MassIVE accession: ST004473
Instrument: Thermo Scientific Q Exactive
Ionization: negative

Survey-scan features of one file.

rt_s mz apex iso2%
407 498.325 8.4e5 -
407 410.985 7.3e5 -
407 384.484 7.0e5 -
407 838.007 6.8e5 -
407 500.322 6.2e5 -
407 516.658 4.8e5 -
407 551.328 3.8e5 -
407 785.669 3.0e5 -
407 550.663 2.6e5 -
407 542.494 2.5e5 -
407 692.005 1.9e5 -
408 551.994 4.2e5 -
408 443.991 3.8e5 -
408 658.001 2.6e5 -
408 409.987 1.5e6 -
408 383.485 9.0e5 -
408 481.989 3.3e5 -
408 439.484 2.6e5 -
408 410.652 2.5e5 -
408 331.480 1.1e6 -
408 358.980 8.5e5 -
408 488.493 6.5e5 -
408 435.489 6.4e5 -
408 428.320 5.0e5 -
408 480.657 3.6e5 -
408 543.493 2.9e5 -
408 464.987 1.3e6 -
408 515.993 9.7e5 -
408 461.991 8.7e5 -
408 517.990 7.9e5 -
408 491.488 5.5e5 -
408 434.491 4.7e5 -
408 464.321 2.9e5 -
408 697.331 2.9e5 -
408 659.997 2.8e5 -
408 501.654 2.6e5 -
408 408.655 2.3e5 -
409 332.479 5.4e5 -
409 836.676 4.2e5 -
409 513.996 3.7e5 -
409 514.994 2.9e5 -
409 782.340 2.5e5 -
409 70.965 2.2e5 -
409 433.492 1.9e5 -
409 330.482 1.7e6 -
409 106.923 1.4e6 -
409 299.986 1.0e6 -
409 252.974 4.7e5 -
409 304.979 2.3e5 -
409 443.325 2.2e5 -
409 678.332 2.2e5 -
409 606.329 2.0e5 -
409 146.967 4.4e5 -
409 413.981 2.3e5 -
410 246.982 1.3e6 -
410 353.988 7.8e5 -
410 462.324 2.8e5 -
410 241.031 2.8e5 -
410 518.989 2.4e5 -
410 496.328 2.5e5 -
410 70.927 2.2e5 -
410 885.551 2.1e5 -
411 588.661 2.1e5 -
411 408.988 8.2e5 -
411 380.489 3.6e5 -
411 569.995 2.2e5 -
412 508.341 3.7e5 -
412 933.534 2.4e5 -
412 626.348 2.2e5 -
412 528.310 4.9e5 -
412 935.549 2.1e5 -
412 582.378 5.0e5 -
412 192.067 4.2e5 -
412 568.267 2.5e5 -
412 488.248 2.2e5 -
412 528.286 2.1e5 -
413 514.285 1.1e6 24
413 524.300 1.0e6 34
413 476.279 9.8e5 -
413 478.295 7.4e5 -
413 571.290 4.7e5 -
413 438.485 4.5e5 -
413 544.318 4.3e5 40
413 462.287 3.3e5 -
413 951.544 2.0e5 -
413 605.323 1.9e5 -
413 407.990 1.2e6 -
413 299.223 4.8e5 -
413 246.992 4.5e5 -
413 231.078 3.3e5 -
413 100.004 2.4e5 -
413 643.289 2.0e5 -
413 309.102 2.0e5 -
413 410.201 1.9e5 -
413 108.920 1.5e6 -
413 305.977 7.9e5 -
413 229.108 3.3e5 -
413 504.310 2.9e5 -
413 72.963 1.9e5 -
413 597.305 1.9e5 -
413 91.967 1.0e6 -
413 127.943 9.8e5 -
413 437.487 6.5e5 -
413 496.269 3.7e5 -
413 300.985 3.5e5 -
413 315.218 3.0e5 -
413 640.999 2.4e5 -
413 313.239 2.3e5 -
413 595.498 2.1e5 -
413 245.093 2.0e5 -
413 261.098 1.9e5 -
414 285.208 9.0e5 -
414 302.982 6.4e5 -
414 498.263 4.5e5 -
414 352.989 4.4e5 -
414 259.119 2.8e5 -
414 199.970 9.8e5 -
414 178.051 3.9e5 -
414 274.483 3.0e5 -
414 277.478 2.8e5 -
414 570.994 2.2e5 -
414 731.998 1.9e5 -
414 301.202 3.0e5 -
414 245.103 2.6e5 -
414 271.119 1.9e5 -
415 381.488 7.4e5 -
415 466.984 4.6e5 -
415 251.069 2.7e5 -
415 203.043 2.5e5 -
415 285.126 2.1e5 -
415 622.998 1.9e5 -
415 944.013 1.9e5 -
415 117.019 1.7e6 -
415 250.977 1.5e6 -
415 158.082 6.6e5 -
415 291.210 3.1e5 -
415 102.020 2.8e5 -
415 167.035 2.0e5 -
415 71.014 1.1e6 -
415 159.025 2.0e5 -
415 146.046 1.9e5 -
416 216.981 1.1e6 -
416 137.024 3.5e5 -
416 213.077 3.3e5 -
416 243.088 3.3e5 -
416 172.098 3.2e5 -
416 623.996 3.0e5 -
416 103.023 2.8e5 -
416 146.028 2.0e5 -
416 108.029 1.3e6 -
416 215.093 1.1e6 -
416 231.087 6.6e5 -
416 159.086 5.4e5 -
416 319.241 4.1e5 -
416 223.038 4.1e5 -
416 157.051 3.6e5 -
416 231.992 3.2e5 -
416 131.035 8.6e5 -
416 146.054 3.0e5 -
416 259.082 2.3e5 -
416 598.493 1.9e5 -
416 199.061 1.9e5 -
417 159.066 7.5e5 -
417 201.077 5.8e5 -
417 217.108 3.0e5 -
417 165.032 2.6e5 -
417 597.495 2.5e5 -
417 94.991 1.9e5 -
417 185.082 2.5e5 -
417 203.093 2.2e5 -
417 137.001 1.9e5 -
417 124.991 2.4e5 -
417 137.036 3.7e5 -
417 241.108 3.0e5 -
418 117.056 5.0e5 -
418 171.066 3.2e5 -
418 100.040 2.4e5 -
418 102.028 2.2e5 -
418 125.061 2.3e5 -
418 144.030 7.8e5 -
418 127.040 7.3e5 -
418 146.867 6.6e5 -
418 187.098 4.1e5 -
418 227.093 3.7e5 -
419 87.009 1.5e6 -
419 148.864 2.2e5 -
419 88.004 6.0e5 -
419 99.009 4.1e5 -
419 173.082 4.1e5 -
419 161.046 2.7e5 -
419 200.932 2.5e5 -
419 111.045 2.1e5 -
419 144.870 6.4e5 -
420 110.899 2.0e5 -
420 96.922 8.3e5 -
420 130.957 7.7e5 -
420 108.902 2.8e5 -
420 74.024 2.6e5 -
420 77.015 6.9e5 -
420 144.067 3.7e5 -
